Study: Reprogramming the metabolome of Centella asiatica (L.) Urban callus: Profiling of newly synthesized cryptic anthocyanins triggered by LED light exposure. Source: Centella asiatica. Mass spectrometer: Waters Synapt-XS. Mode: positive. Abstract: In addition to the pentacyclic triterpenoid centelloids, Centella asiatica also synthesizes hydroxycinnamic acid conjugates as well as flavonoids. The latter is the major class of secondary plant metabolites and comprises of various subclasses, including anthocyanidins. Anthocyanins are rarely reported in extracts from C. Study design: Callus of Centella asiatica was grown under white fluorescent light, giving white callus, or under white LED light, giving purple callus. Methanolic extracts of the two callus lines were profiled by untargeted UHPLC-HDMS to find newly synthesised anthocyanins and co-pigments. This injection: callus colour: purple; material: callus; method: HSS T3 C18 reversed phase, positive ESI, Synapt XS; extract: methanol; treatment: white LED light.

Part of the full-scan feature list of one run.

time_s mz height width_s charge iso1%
1171 187.139 2.7e2 9 - -
1171 224.142 2.9e2 1 - -
1171 191.008 2.8e2 24 - -
1176 200.005 4.4e2 2 - -
1177 280.118 2.3e2 5 - -
1180 194.132 2.5e2 6 - -
1180 354.308 2.3e2 3 - -
1181 194.129 2.2e2 3 - -
1182 247.184 2.8e2 6 - -
1184 224.145 3.4e2 14 - -
1184 194.131 2.7e2 5 - -
1185 247.190 2.5e2 2 - -
1186 354.305 2.5e2 3 - -
1187 247.183 3.1e2 9 - -
1187 280.115 2.9e2 8 - -
1189 171.163 2.8e2 3 - -
1191 280.119 3.2e2 1 - -
1192 171.162 3.9e2 6 - -
1193 280.116 3.2e2 6 - -
1194 191.005 2.5e2 4 - -
1195 187.140 2.3e2 6 - -
1196 194.131 2.3e2 2 - -
1196 354.314 2.3e2 6 - -
1198 280.111 2.2e2 1 - -
